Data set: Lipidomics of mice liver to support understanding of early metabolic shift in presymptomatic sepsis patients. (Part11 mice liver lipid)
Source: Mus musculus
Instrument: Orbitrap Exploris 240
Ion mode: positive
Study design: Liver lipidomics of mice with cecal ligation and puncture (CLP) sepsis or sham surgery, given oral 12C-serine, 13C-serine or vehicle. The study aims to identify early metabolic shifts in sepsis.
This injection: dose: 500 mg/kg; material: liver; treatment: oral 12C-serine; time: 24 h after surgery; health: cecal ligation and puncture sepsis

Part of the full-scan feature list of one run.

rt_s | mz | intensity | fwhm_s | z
33 | 243.183 | 1.3e7 | 3 | 2
33 | 485.359 | 8.5e6 | 3 | 1
34 | 384.772 | 6.6e6 | 3 | 2
34 | 302.196 | 1.7e6 | 3 | 1
34 | 202.180 | 2.1e7 | 3 | 1
35 | 316.212 | 3.9e7 | 3 | -
35 | 230.175 | 3.4e6 | 3 | -
35 | 272.186 | 3.0e6 | 3 | -
36 | 221.111 | 3.4e8 | 3 | 1
36 | 599.390 | 1.4e7 | 3 | 1
36 | 279.116 | 8.4e6 | 3 | -
36 | 300.199 | 6.2e6 | 3 | 2
36 | 513.353 | 4.3e6 | 3 | -
37 | 238.099 | 1.5e9 | 3 | 1
37 | 207.057 | 6.9e7 | 4 | 1
37 | 220.089 | 4.1e7 | 3 | 1
37 | 202.078 | 3.5e7 | 3 | 1
37 | 203.086 | 7.7e6 | 4 | -
37 | 442.290 | 2.7e6 | 5 | -
38 | 226.081 | 3.2e6 | 3 | -
38 | 227.451 | 1.9e6 | 5 | -
38 | 430.243 | 1.5e7 | 3 | 1
38 | 224.084 | 7.1e6 | 3 | -
39 | 254.094 | 3.0e6 | 5 | -
39 | 583.378 | 1.9e6 | 5 | 2
40 | 375.210 | 2.8e6 | 3 | -
40 | 344.207 | 4.1e6 | 4 | 1
41 | 713.422 | 5.3e6 | 4 | 1
42 | 357.215 | 1.5e6 | 4 | -
42 | 205.079 | 7.1e7 | 3 | 1
42 | 471.073 | 9.7e6 | 3 | -
42 | 267.001 | 5.5e6 | 3 | -
42 | 473.071 | 4.8e6 | 3 | -
42 | 268.999 | 2.6e6 | 3 | -
42 | 308.028 | 1.6e6 | 4 | -
44 | 449.348 | 1.9e7 | 3 | 1
44 | 393.286 | 1.1e7 | 3 | 1
44 | 376.259 | 7.8e6 | 3 | 1
44 | 627.385 | 2.7e6 | 4 | 1
44 | 219.095 | 1.8e6 | 3 | -
44 | 415.211 | 5.5e8 | 3 | 1
44 | 460.269 | 1.7e8 | 4 | 1
44 | 474.285 | 5.0e7 | 4 | 1
44 | 202.078 | 2.1e7 | 3 | 1
44 | 453.167 | 1.8e7 | 3 | 1
44 | 281.138 | 1.5e7 | 3 | 1
44 | 437.193 | 1.0e7 | 4 | 1
44 | 397.201 | 8.6e6 | 3 | 1
44 | 652.304 | 7.7e6 | 3 | 1
44 | 446.253 | 3.5e6 | 3 | -
44 | 299.121 | 3.1e6 | 3 | -
44 | 867.372 | 2.6e6 | 2 | -
44 | 296.121 | 2.6e6 | 2 | -
44 | 503.312 | 2.4e6 | 3 | 1
45 | 488.301 | 2.7e8 | 3 | 1
45 | 432.238 | 1.8e8 | 3 | 1
45 | 458.254 | 1.9e7 | 3 | 1
45 | 846.442 | 1.8e7 | 3 | 1
45 | 295.118 | 7.2e6 | 3 | -
45 | 502.316 | 4.6e6 | 3 | -
45 | 203.086 | 3.6e6 | 3 | -
45 | 736.354 | 2.7e6 | 3 | -
45 | 737.355 | 2.1e6 | 2 | -
45 | 516.332 | 2.1e6 | 3 | 1
45 | 473.265 | 1.6e6 | 4 | -
46 | 498.804 | 2.8e6 | 3 | 2
46 | 223.064 | 2.1e6 | 3 | -
46 | 514.297 | 1.8e6 | 5 | -
46 | 250.119 | 9.2e6 | 3 | 1
52 | 245.111 | 3.7e6 | 3 | 1
53 | 506.267 | 1.9e6 | 3 | 1
53 | 266.150 | 1.5e6 | 3 | 1
53 | 433.178 | 1.5e6 | 3 | 1
56 | 518.324 | 2.9e6 | 4 | 1
59 | 568.340 | 1.3e8 | 3 | 1
59 | 590.322 | 2.8e6 | 5 | 1
62 | 544.340 | 9.5e7 | 4 | 1
62 | 526.293 | 2.2e7 | 4 | 1
63 | 566.322 | 3.9e6 | 4 | 1
63 | 582.296 | 1.6e6 | 4 | 1
63 | 494.324 | 3.4e6 | 6 | 1
64 | 520.340 | 3.6e8 | 3 | 1
64 | 542.322 | 1.5e7 | 3 | 1
64 | 202.078 | 6.7e6 | 4 | 1
64 | 558.296 | 5.4e6 | 3 | 1
64 | 604.292 | 1.7e6 | 3 | 1
65 | 502.293 | 2.0e7 | 3 | 1
65 | 570.356 | 5.0e6 | 3 | 1
65 | 297.082 | 1.6e6 | 3 | 1
67 | 478.293 | 1.1e7 | 3 | 1
70 | 546.355 | 1.0e7 | 3 | 1
73 | 282.279 | 2.9e6 | 3 | 1
73 | 300.290 | 2.0e6 | 3 | 1
79 | 522.355 | 3.1e7 | 3 | 1
81 | 496.340 | 7.6e7 | 4 | 1
81 | 518.322 | 1.7e6 | 3 | 1
84 | 529.399 | 9.1e6 | 4 | 1
84 | 454.293 | 8.7e6 | 4 | 1
84 | 463.131 | 2.2e6 | 3 | 1
86 | 604.363 | 3.9e6 | 3 | 1
